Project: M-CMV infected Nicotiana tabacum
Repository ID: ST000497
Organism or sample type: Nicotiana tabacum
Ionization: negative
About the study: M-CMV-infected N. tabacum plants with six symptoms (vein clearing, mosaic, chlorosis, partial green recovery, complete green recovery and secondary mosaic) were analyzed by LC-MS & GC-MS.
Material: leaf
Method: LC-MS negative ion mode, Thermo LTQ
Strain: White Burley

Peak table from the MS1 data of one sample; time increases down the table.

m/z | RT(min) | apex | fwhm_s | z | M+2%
488.4 | 3.69 | 2.4e3 | 2 | 1 | -
512.4 | 3.69 | 8.3e2 | 3 | - | -
400.3 | 3.69 | 7.9e2 | 13 | - | -
713.4 | 3.69 | 6.1e2 | 7 | - | -
349.1 | 3.69 | 5.8e2 | 13 | - | -
517.2 | 3.70 | 3.9e3 | 2 | - | -
565.1 | 3.70 | 2.8e3 | 3 | - | -
542.1 | 3.70 | 2.0e3 | 6 | - | -
543.8 | 3.70 | 1.3e3 | 4 | - | -
564.5 | 3.70 | 9.0e2 | 10 | - | -
532.4 | 3.70 | 8.3e2 | 2 | - | -
314.7 | 3.71 | 8.6e2 | 3 | - | -
695.4 | 3.71 | 6.1e2 | 10 | - | -
317.7 | 3.71 | 6.0e2 | 9 | - | -
509.5 | 3.72 | 1.7e3 | 4 | - | -
652.2 | 3.72 | 1.6e3 | 2 | - | -
653.1 | 3.72 | 1.4e3 | 1 | - | -
372.9 | 3.72 | 9.3e2 | 4 | - | -
749.5 | 3.72 | 8.9e2 | 3 | 1 | -
435.3 | 3.72 | 8.6e2 | 3 | - | -
278.2 | 3.72 | 6.0e2 | 20 | - | -
884.4 | 3.73 | 1.5e3 | 2 | - | -
891.3 | 3.73 | 1.3e3 | 2 | - | -
509.3 | 3.73 | 1.2e3 | 4 | - | -
267.0 | 3.73 | 1.1e3 | 8 | - | -
485.2 | 3.73 | 1.1e3 | 2 | - | -
526.3 | 3.73 | 1.0e3 | 3 | - | -
389.2 | 3.73 | 8.9e2 | 14 | - | -
714.3 | 3.73 | 8.2e2 | 2 | - | -
501.3 | 3.73 | 6.5e2 | 5 | - | -
713.1 | 3.73 | 6.1e2 | 6 | - | -
487.2 | 3.73 | 5.8e2 | 5 | - | -
341.2 | 3.73 | 2.9e3 | 3 | - | -
275.1 | 3.73 | 1.4e3 | 4 | 1 | -
429.3 | 3.73 | 1.3e3 | 3 | 1 | -
371.2 | 3.73 | 1.2e3 | 3 | - | -
364.2 | 3.73 | 6.5e2 | 2 | - | -
803.3 | 3.74 | 3.5e3 | 3 | 1 | 17
207.0 | 3.74 | 2.1e3 | 40 | - | -
281.2 | 3.74 | 1.4e3 | 16 | - | -
316.1 | 3.74 | 8.1e2 | 4 | - | -
675.4 | 3.74 | 6.0e2 | 13 | - | -
287.0 | 3.74 | 5.8e2 | 8 | - | -
253.1 | 3.75 | 3.1e3 | 2 | - | -
595.2 | 3.75 | 3.0e3 | 2 | - | -
321.1 | 3.75 | 2.9e3 | 2 | 1 | -
96.3 | 3.75 | 2.6e3 | 9 | - | -
600.4 | 3.75 | 1.0e3 | 2 | - | -
703.2 | 3.75 | 9.2e2 | 5 | - | -
258.4 | 3.75 | 7.6e2 | 2 | - | -
677.3 | 3.75 | 5.9e2 | 4 | - | -
703.5 | 3.76 | 1.5e3 | 3 | 1 | -
819.3 | 3.76 | 1.4e3 | 3 | - | -
327.2 | 3.76 | 1.0e3 | 5 | - | -
351.2 | 3.76 | 9.8e2 | 5 | - | -
625.2 | 3.76 | 8.9e2 | 5 | - | -
563.3 | 3.76 | 8.7e2 | 10 | - | -
626.3 | 3.76 | 8.2e2 | 5 | - | -
424.2 | 3.76 | 7.4e2 | 4 | - | -
486.4 | 3.76 | 6.6e2 | 3 | - | -
293.2 | 3.76 | 6.2e2 | 16 | - | -
379.1 | 3.76 | 5.8e2 | 5 | - | -
337.2 | 3.77 | 2.0e3 | 3 | - | -
938.2 | 3.77 | 1.8e3 | 2 | 1 | -
587.3 | 3.77 | 9.5e2 | 2 | - | -
160.2 | 3.78 | 1.6e3 | 7 | - | -
444.4 | 3.78 | 1.4e3 | 3 | - | -
577.5 | 3.78 | 1.0e3 | 4 | - | -
539.0 | 3.78 | 8.4e2 | 2 | - | -
578.4 | 3.78 | 7.7e2 | 6 | 1 | -
576.5 | 3.78 | 7.1e2 | 2 | - | -
562.6 | 3.78 | 6.8e2 | 9 | - | -
553.2 | 3.78 | 6.1e2 | 6 | - | -
786.3 | 3.78 | 1.4e3 | 1 | 1 | -
373.1 | 3.78 | 1.3e3 | 4 | 1 | -
290.2 | 3.78 | 1.1e3 | 2 | - | -
272.3 | 3.78 | 7.5e2 | 6 | - | -
394.4 | 3.78 | 5.7e2 | 6 | - | -
289.2 | 3.79 | 2.6e3 | 4 | - | -
387.3 | 3.79 | 2.1e3 | 3 | 1 | -
535.5 | 3.79 | 1.6e3 | 3 | 1 | -
280.4 | 3.79 | 1.5e3 | 3 | - | -
313.3 | 3.79 | 1.2e3 | 2 | - | -
86.3 | 3.79 | 1.1e3 | 3 | - | -
983.4 | 3.79 | 1.0e3 | 4 | 1 | -
852.5 | 3.79 | 9.9e2 | 4 | 1 | -
697.2 | 3.79 | 8.0e2 | 4 | - | -
437.2 | 3.79 | 7.0e2 | 10 | - | -
140.0 | 3.79 | 6.8e2 | 3 | - | -
572.4 | 3.79 | 6.7e2 | 4 | - | -
415.2 | 3.80 | 2.4e3 | 2 | 1 | -
461.3 | 3.80 | 1.8e3 | 3 | 1 | -
775.4 | 3.80 | 1.5e3 | 3 | 1 | -
363.2 | 3.80 | 8.9e2 | 4 | - | -
822.2 | 3.80 | 7.1e2 | 2 | - | -
698.4 | 3.80 | 7.0e2 | 4 | - | -
341.3 | 3.81 | 4.1e3 | 3 | 1 | -
307.1 | 3.81 | 2.5e3 | 3 | 1 | -
453.3 | 3.81 | 2.3e3 | 3 | - | -
402.0 | 3.81 | 2.0e3 | 4 | - | -
